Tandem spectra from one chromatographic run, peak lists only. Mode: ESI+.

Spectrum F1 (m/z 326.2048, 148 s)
96.086	9
166.058	11
173.099	9
174.054	8
179.137	8
183.059	10
192.071	9
207.058	8
209.073	17
221.062	11
224.036	8
246.041	9
249.064	58
265.059	27
267.079	9
283.072	19
293.052	94
311.064	100

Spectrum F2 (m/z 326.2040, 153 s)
86.096	6
154.053	4
178.053	4
187.135	4
192.069	7
196.039	8
209.073	14
213.115	5
214.049	8
221.069	8
224.039	4
226.088	5
237.065	15
249.063	70
265.059	51
283.071	19
293.054	100
311.066	67

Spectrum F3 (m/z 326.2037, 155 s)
152.048	5
168.073	4
180.045	8
181.080	4
192.072	5
193.072	4
196.036	8
207.057	5
209.069	16
221.070	12
224.031	12
237.069	5
249.066	40
265.060	45
267.075	6
283.068	15
293.054	100
311.066	44

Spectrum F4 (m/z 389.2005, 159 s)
102.058	4
129.068	6
136.038	8
154.053	4
155.082	4
178.048	84
179.055	3
196.059	100
197.063	6
208.056	4
213.082	4
231.094	4
241.077	4
243.133	5
249.103	4
351.061	4
369.063	18
370.074	7

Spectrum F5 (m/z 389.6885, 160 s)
102.050	4
110.071	5
127.047	3
129.103	4
136.039	17
152.073	4
171.116	2
178.049	76
179.052	7
195.086	3
196.059	100
197.065	6
197.131	3
212.100	2
215.139	3
244.161	3
351.053	4
369.068	3

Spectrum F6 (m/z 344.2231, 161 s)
129.103	41
136.036	22
147.114	25
173.129	26
175.117	26
187.083	27
201.089	22
229.152	22
242.089	23
259.113	78
284.115	31
302.123	100
307.071	65
308.074	23
325.079	66
326.085	37
327.118	96
328.120	28

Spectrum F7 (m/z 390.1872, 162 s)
129.101	3
130.085	2
136.038	9
178.048	72
179.051	9
196.059	100
197.066	12
197.125	3
201.117	3
230.138	3
231.097	6
244.161	2
283.139	2
352.060	3
370.069	3
371.178	2
373.103	5
388.215	2

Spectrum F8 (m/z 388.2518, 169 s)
108.045	11
110.076	3
129.102	6
136.038	69
136.076	5
149.021	3
150.057	3
152.070	3
154.048	4
171.151	2
178.049	100
196.060	84
244.125	2
351.060	4
373.104	4
373.156	2
386.190	2

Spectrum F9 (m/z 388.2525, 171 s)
108.045	10
110.061	3
129.104	4
136.038	45
150.051	2
152.071	5
154.049	4
178.049	100
196.060	63
373.102	3

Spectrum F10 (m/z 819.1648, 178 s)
218.113	3
221.101	3
232.119	2
270.027	4
298.099	2
379.118	3
385.066	19
386.081	2
403.075	14
404.079	4
429.059	32
430.060	8
447.069	100
448.074	15
449.071	6
470.084	4
626.128	2

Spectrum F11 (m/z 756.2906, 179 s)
97.027	6
113.060	10
143.069	14
145.052	5
154.049	31
178.050	9
185.078	7
196.057	23
203.089	16
220.057	9
221.097	8
262.072	6
280.077	13
281.080	4
298.089	61
299.091	13
316.099	100
317.100	17

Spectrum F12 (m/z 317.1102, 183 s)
91.056	50
108.044	28
119.049	28
128.107	8
130.066	9
136.040	27
136.075	100
172.042	8
195.051	7
225.099	11
235.049	8
240.143	9
253.065	9
279.038	16
281.058	31
282.054	23
297.050	13
299.065	14

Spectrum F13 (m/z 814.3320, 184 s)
113.063	5
127.041	7
143.068	36
154.050	18
161.078	12
178.047	8
185.080	17
196.060	17
220.060	6
261.131	6
262.068	6
279.143	8
280.076	17
298.091	42
299.096	9
316.100	100
317.101	13
536.203	6

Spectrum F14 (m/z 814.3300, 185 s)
143.069	39
154.049	25
155.069	5
166.049	6
167.066	6
178.051	4
185.077	12
196.058	31
203.086	6
261.134	5
262.070	4
279.145	4
280.082	15
298.090	33
299.090	4
316.098	100
317.104	24
536.187	7

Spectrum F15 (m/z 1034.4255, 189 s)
97.030	10
143.072	31
154.050	9
155.072	11
185.077	14
186.082	9
203.090	28
221.106	12
243.116	7
262.068	7
279.140	17
280.094	7
298.090	29
316.101	100
317.098	7
372.116	9
518.179	7
536.201	17

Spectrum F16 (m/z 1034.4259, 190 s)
143.069	34
154.048	12
185.079	9
196.064	11
203.084	12
221.103	10
279.139	31
280.079	13
280.140	10
281.087	8
298.093	24
316.101	100
317.106	28
441.184	8
536.196	16
594.253	9
756.296	12
757.305	11

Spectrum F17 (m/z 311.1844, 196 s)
103.053	9
110.065	12
113.096	7
120.045	16
135.081	7
138.064	8
148.040	62
166.050	100
172.048	8
180.065	9
181.108	11
195.071	8
221.134	9
223.146	7
236.058	9
237.119	9
309.179	8
311.183	14

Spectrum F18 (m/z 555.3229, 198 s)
86.097	40
87.101	5
120.081	10
166.051	5
185.092	6
187.106	7
191.068	6
195.073	6
219.060	6
223.168	9
235.167	17
267.128	100
268.136	26
293.136	5
295.142	5
311.181	7
535.176	6
552.189	5

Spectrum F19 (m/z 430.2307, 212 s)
102.052	2
120.080	3
130.065	3
154.086	3
166.052	2
178.048	2
200.094	2
213.097	3
214.107	3
227.114	4
229.129	4
255.110	37
256.114	7
273.120	100
274.122	22

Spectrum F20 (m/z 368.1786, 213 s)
179.071	4
187.142	4
235.116	3
263.115	3
265.059	18
279.040	3
283.070	5
291.110	19
292.043	3
307.105	12
309.118	5
325.114	5
333.090	5
334.079	16
335.099	100
351.103	5
352.087	11
353.111	68

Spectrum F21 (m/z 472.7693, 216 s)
183.114	6
215.140	14
228.134	9
229.155	15
242.152	19
243.130	14
259.134	5
299.102	13
317.112	100
318.115	12
319.112	5
329.110	8
330.120	9
411.234	6
428.258	24
455.254	6
470.196	10
471.249	8

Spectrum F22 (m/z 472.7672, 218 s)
101.070	6
143.118	8
166.085	6
183.112	10
197.127	5
213.120	5
215.137	10
227.096	4
229.152	8
242.149	16
243.134	9
299.103	13
317.109	100
318.114	18
329.112	7
428.256	28
429.256	4
470.181	6

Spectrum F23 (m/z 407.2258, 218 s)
120.080	16
136.040	9
149.063	7
178.051	14
197.129	7
215.133	8
262.092	7
292.070	12
301.062	11
302.089	7
318.086	16
320.063	31
330.087	12
331.071	10
346.083	17
374.076	100
392.085	71
393.085	8

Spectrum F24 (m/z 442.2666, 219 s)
107.048	11
120.080	3
121.062	3
149.059	20
150.063	3
206.115	100
207.119	12
220.131	20
221.133	5
249.158	4
359.098	3
387.094	8
405.108	11
406.111	5
424.256	3
425.242	16
426.241	5
442.268	16

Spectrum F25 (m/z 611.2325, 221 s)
126.086	11
130.066	13
159.086	9
166.046	20
173.126	9
187.106	10
215.137	9
228.166	12
269.070	12
300.109	13
432.113	47
433.114	14
450.124	86
451.130	18
468.138	100
469.138	27
594.214	8
596.123	9

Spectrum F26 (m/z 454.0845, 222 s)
162.054	13
180.064	20
180.097	12
273.052	9
344.060	13
372.068	9
374.065	13
400.051	100
401.048	31
403.136	9
416.079	20
418.059	50
418.093	32
419.059	10
419.096	10
434.088	9
436.106	35
437.107	10

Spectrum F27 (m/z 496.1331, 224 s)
136.073	7
162.054	35
180.063	100
181.066	8
202.124	9
203.084	7
229.152	11
249.083	7
281.049	17
299.062	61
300.068	7
317.070	40
318.068	7
458.092	20
459.094	17
476.106	12
477.099	7
478.128	7

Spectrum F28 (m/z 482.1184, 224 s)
166.048	4
370.079	3
400.093	6
428.085	55
429.088	13
430.091	3
444.084	3
446.094	100
447.097	26
448.098	3
464.106	85
465.108	19
466.115	4
482.116	22

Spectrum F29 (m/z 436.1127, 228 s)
181.108	2
328.069	3
372.095	6
373.098	3
390.110	3
399.088	2
400.091	100
401.095	26
402.071	11
418.103	76
419.108	28
420.084	7
420.122	4
436.115	14

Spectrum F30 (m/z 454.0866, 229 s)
316.070	4
328.075	4
344.062	6
372.059	18
373.061	4
374.070	7
390.067	6
400.053	100
401.055	29
416.085	4
417.139	6
418.065	59
419.068	16
420.074	4
421.136	6
434.092	9
435.148	4
436.071	5

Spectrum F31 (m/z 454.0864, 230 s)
315.131	4
316.064	6
328.073	4
344.062	4
356.062	4
372.063	9
390.068	4
400.053	100
401.056	21
402.049	4
416.087	12
417.138	5
418.065	54
419.063	18
434.095	7
435.093	5
435.154	7
436.076	5

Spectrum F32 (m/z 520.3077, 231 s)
120.083	13
129.101	13
166.084	17
171.113	19
185.168	15
206.049	21
224.092	18
229.160	14
254.066	64
350.072	33
368.087	100
369.092	37
386.186	28
477.145	18
487.123	16
502.121	19
503.116	46
504.118	17

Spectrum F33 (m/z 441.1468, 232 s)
279.040	20
297.047	31
359.099	64
360.105	23
377.071	9
377.111	38
378.111	12
387.091	76
388.100	35
402.090	19
403.078	14
404.126	10
405.104	100
406.106	33
420.086	11
421.081	9
422.131	30
423.123	10

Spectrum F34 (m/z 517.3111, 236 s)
110.070	20
129.100	7
130.087	6
136.074	6
162.102	7
180.101	27
183.145	7
207.070	6
211.140	7
213.135	8
215.137	6
225.134	100
226.135	19
233.090	7
241.048	5
242.082	5
255.103	6
502.127	7

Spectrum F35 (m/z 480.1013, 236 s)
110.069	4
120.080	8
136.039	4
146.021	17
149.059	4
164.032	100
165.037	13
166.089	4
170.054	3
180.101	8
201.120	5
204.062	3
229.151	5
264.062	4
302.067	3
444.073	4
444.108	7
462.129	14

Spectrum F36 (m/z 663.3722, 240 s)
149.058	5
166.047	4
173.131	5
180.101	5
206.112	33
207.111	4
215.136	4
228.064	4
277.187	18
278.191	6
297.084	5
342.090	5
418.094	6
436.107	7
437.122	4
441.237	4
647.154	5
663.370	100

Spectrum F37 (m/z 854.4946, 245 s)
155.090	6
180.100	10
211.108	7
270.177	33
305.182	10
317.112	7
324.144	8
383.253	12
384.158	6
445.223	9
472.180	7
472.236	100
473.242	33
474.241	13
585.319	11
586.128	7
629.299	15
854.485	9

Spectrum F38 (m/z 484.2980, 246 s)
95.059	18
109.108	9
110.071	52
112.086	7
154.049	8
156.077	66
164.030	8
168.102	8
180.104	11
253.201	7
293.210	8
402.269	8
420.283	35
438.288	36
439.288	7
466.285	29
467.283	10
484.297	100

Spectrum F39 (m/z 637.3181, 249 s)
110.073	6
136.038	5
168.103	5
180.103	18
208.063	4
271.143	6
302.060	5
343.163	52
344.169	100
345.174	20
456.209	6
468.249	7
469.254	36
470.252	7
509.194	6
512.236	16
513.236	6
637.320	35

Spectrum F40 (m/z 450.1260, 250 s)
120.079	4
180.098	7
329.112	3
356.096	3
384.091	6
386.108	8
402.099	2
412.086	28
413.093	10
414.103	100
415.038	2
415.105	26
430.099	28
431.099	11
432.115	85
433.118	18
448.107	4
450.123	14

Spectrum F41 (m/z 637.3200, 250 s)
126.090	4
136.039	3
166.086	4
180.101	17
183.112	3
187.143	4
206.115	4
299.124	4
329.143	3
343.160	47
344.168	100
345.170	18
469.249	22
470.254	5
471.239	4
512.232	11
513.239	5
637.315	28

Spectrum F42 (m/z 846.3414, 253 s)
123.110	6
136.079	7
180.100	16
215.142	11
258.068	7
295.266	7
298.167	9
318.086	7
328.137	7
413.143	8
432.276	7
456.214	100
457.062	7
457.218	18
475.360	7
843.562	7
843.665	7
843.888	9

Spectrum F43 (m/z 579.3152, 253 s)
120.079	6
125.015	4
131.069	4
136.117	5
157.090	4
171.084	4
180.099	100
181.104	14
197.129	5
199.178	4
225.127	9
231.173	4
235.105	5
275.137	8
346.269	4
347.170	5
425.139	4
535.242	4

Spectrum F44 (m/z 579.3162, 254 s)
130.088	4
136.076	4
155.073	3
168.107	8
180.101	100
181.104	20
208.079	3
223.100	4
225.117	5
225.135	6
275.134	6
323.191	4
363.197	4
364.196	8
380.164	5
418.249	7
554.135	4
577.328	4

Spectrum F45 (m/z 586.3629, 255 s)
95.047	7
133.087	20
166.053	8
180.103	33
182.118	7
201.065	8
221.141	10
275.095	12
340.171	7
349.174	8
404.088	100
405.088	26
422.096	52
423.111	16
434.092	11
473.243	8
569.162	9
584.392	7

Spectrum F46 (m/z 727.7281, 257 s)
120.084	7
168.102	7
180.102	8
187.143	100
188.142	9
215.137	61
216.143	10
249.120	6
255.102	7
287.061	6
303.175	9
305.178	11
317.177	6
330.169	16
406.177	6
411.101	6
423.082	6
424.091	8

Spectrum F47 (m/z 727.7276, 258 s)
166.080	11
180.103	14
187.141	100
188.149	9
215.137	66
216.093	11
243.167	7
277.153	8
287.057	9
305.186	17
330.169	12
349.147	7
385.129	7
423.071	13
562.238	10
574.257	9
725.252	8
725.354	8

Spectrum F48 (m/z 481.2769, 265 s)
145.101	82
159.116	58
161.131	82
171.116	69
173.094	58
173.131	97
183.118	62
185.133	63
187.148	80
197.134	56
227.145	81
233.152	63
243.139	100
283.166	61
309.185	58
315.233	79
323.200	74
325.214	60

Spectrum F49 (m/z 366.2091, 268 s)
130.069	2
134.096	10
138.090	10
150.090	4
162.091	17
170.108	2
176.103	2
177.106	3
180.101	100
181.107	10
194.119	6
222.113	4
240.122	14
241.126	3
305.188	4

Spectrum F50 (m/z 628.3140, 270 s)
120.081	3
126.093	4
161.136	3
180.103	7
229.123	3
281.219	3
303.171	3
317.245	3
397.202	5
430.329	100
431.329	23
452.320	3
488.337	12
489.334	3
530.349	3
548.349	3
549.347	5
628.312	4

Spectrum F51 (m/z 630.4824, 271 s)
100.019	4
102.058	4
120.087	5
173.133	4
176.068	7
180.100	19
226.120	6
234.113	6
255.160	4
281.086	5
303.192	4
416.218	4
430.330	100
431.332	21
432.336	15
459.249	4
488.328	6
532.217	4

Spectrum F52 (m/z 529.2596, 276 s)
130.063	15
147.042	8
168.101	16
175.036	8
180.100	100
210.059	9
213.091	8
217.120	7
237.087	7
245.114	10
275.137	8
316.082	8
344.151	10
396.081	14
397.090	9
400.222	8
404.160	7
455.317	10

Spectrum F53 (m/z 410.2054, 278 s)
159.116	3
180.104	4
211.126	4
263.080	5
265.055	7
267.111	8
268.110	3
283.066	4
286.130	5
294.058	4
321.161	5
333.155	14
349.154	3
351.171	8
374.073	4
377.147	100
378.154	6
395.158	76

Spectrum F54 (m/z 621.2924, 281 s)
86.099	6
133.101	6
137.105	5
180.099	24
181.098	7
267.103	8
285.121	100
286.123	9
288.124	7
303.166	8
311.098	14
312.111	5
329.112	51
330.115	17
450.197	9
451.218	7
452.213	8
619.276	26

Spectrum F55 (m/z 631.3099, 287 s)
120.046	12
133.087	10
146.055	10
166.048	11
180.099	9
202.082	14
204.056	16
205.067	11
205.100	8
240.155	9
298.092	26
313.087	8
325.147	24
329.144	100
330.149	22
337.097	9
386.230	9
397.137	8

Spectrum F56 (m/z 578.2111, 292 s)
126.091	3
136.109	3
168.101	5
180.106	7
191.108	3
288.046	7
389.113	5
407.132	8
425.125	3
435.115	47
436.113	8
437.124	4
452.127	5
453.125	100
454.128	32
558.186	9
575.394	3
578.211	12

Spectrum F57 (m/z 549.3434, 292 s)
180.101	7
218.044	2
227.151	3
261.109	5
299.172	41
300.180	100
301.183	23
309.127	2
366.243	2
404.088	2
423.242	2
424.259	10
425.262	20
426.267	3
547.322	3
549.340	23

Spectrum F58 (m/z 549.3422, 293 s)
180.102	3
261.111	2
299.174	45
300.182	100
301.185	17
302.189	4
424.257	10
425.263	12
426.272	5
547.349	2
549.343	12

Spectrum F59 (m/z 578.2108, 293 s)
108.050	4
180.100	7
181.089	5
209.078	6
261.105	11
270.035	7
315.131	5
407.117	6
417.104	11
435.117	64
436.119	25
437.119	6
453.127	100
454.128	22
455.137	5
540.190	4
558.183	5
578.210	11

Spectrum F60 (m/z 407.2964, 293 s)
95.087	33
108.056	33
135.121	59
136.039	31
145.098	52
147.113	33
161.130	58
168.098	35
169.089	60
171.115	38
180.099	100
187.083	53
207.121	41
250.139	44
279.236	39
280.229	33
282.145	44
305.257	35

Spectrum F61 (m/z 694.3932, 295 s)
127.038	6
136.043	8
139.106	6
149.013	6
180.099	23
205.133	7
223.168	6
268.092	20
269.099	8
273.127	8
277.120	7
286.106	100
287.108	33
289.209	8
310.204	7
345.152	6
379.304	10
469.230	8

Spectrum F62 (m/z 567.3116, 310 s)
125.093	14
149.095	12
171.086	10
180.098	11
196.982	13
223.062	10
254.109	12
338.263	14
468.123	10
491.224	11
503.178	13
513.288	11
548.297	65
549.291	16
564.329	12
564.362	13
565.334	13
567.315	100

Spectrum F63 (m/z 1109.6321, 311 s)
123.082	4
132.066	4
135.119	5
175.099	6
217.102	4
362.128	7
392.188	4
469.252	4
491.305	10
510.292	4
526.304	5
544.323	12
545.333	12
566.310	100
567.311	30
588.307	4
728.143	5
1109.624	6

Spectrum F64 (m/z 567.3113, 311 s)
157.063	14
166.054	22
168.100	13
179.103	13
180.102	47
222.070	18
243.168	13
249.148	14
255.118	13
268.225	17
273.196	14
279.225	14
319.126	14
322.257	13
399.286	13
542.219	13
548.301	73
567.311	100

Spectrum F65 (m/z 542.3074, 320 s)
136.039	3
225.164	3
331.071	17
335.237	5
349.082	13
365.081	3
375.062	3
436.099	3
438.074	4
449.084	5
456.079	6
464.088	6
467.087	9
482.107	3
485.098	4
492.082	46
510.095	100
528.105	83

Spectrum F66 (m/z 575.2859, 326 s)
175.112	9
175.149	10
185.094	6
209.078	7
220.100	7
223.048	7
311.097	29
312.096	8
329.109	100
330.122	13
331.118	6
337.257	6
432.192	31
433.202	8
450.202	45
451.202	14
557.273	6
573.305	7

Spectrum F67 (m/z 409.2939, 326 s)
161.132	2
193.080	2
206.081	11
207.092	3
218.074	3
232.062	3
235.085	3
243.129	4
255.210	5
263.081	100
264.083	10
281.087	9
282.091	6
291.078	3
299.015	2
309.089	11
310.087	2
390.144	2

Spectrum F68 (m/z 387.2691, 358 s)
80.057	6
109.067	5
133.104	8
145.097	6
153.129	5
169.088	14
176.159	6
179.063	7
183.118	6
184.114	5
203.102	5
226.170	5
241.209	5
259.087	6
293.103	5
350.049	6
387.267	100

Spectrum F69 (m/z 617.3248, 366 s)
117.070	6
143.082	8
155.084	5
157.099	28
158.109	7
169.099	4
182.163	4
193.089	4
201.121	3
203.179	3
211.132	6
223.146	10
240.172	100
241.177	22
258.182	4
298.988	3
300.190	5
392.269	3

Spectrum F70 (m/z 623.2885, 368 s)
143.084	15
157.101	52
158.106	18
165.084	9
223.145	12
227.124	12
240.173	51
241.174	17
267.116	10
318.203	13
322.176	14
382.196	15
442.217	18
502.242	25
562.262	100
563.259	33
564.262	9
623.282	50

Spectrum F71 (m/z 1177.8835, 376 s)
339.264	3
357.276	100
358.280	26
359.284	4
375.286	49
376.290	13
393.296	6
767.579	8
768.585	5
785.588	82
786.592	45
787.595	12
788.597	2

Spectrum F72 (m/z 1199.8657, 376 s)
415.279	100
416.284	22
417.287	3
433.288	16
434.294	4
807.574	70
808.575	36
809.582	10

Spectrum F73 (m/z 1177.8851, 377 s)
339.265	3
357.277	100
358.279	29
359.282	3
375.287	52
376.291	11
393.297	6
767.582	8
768.579	6
785.590	62
786.592	36
787.596	9
788.603	2

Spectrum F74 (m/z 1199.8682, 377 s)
415.279	100
416.280	30
417.282	5
433.289	16
434.294	4
807.570	80
808.575	43
809.573	10
810.581	4

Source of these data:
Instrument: Orbitrap Fusion
Run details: run type: blank
Study: UC Severity Multiomics MSV000082094
MassIVE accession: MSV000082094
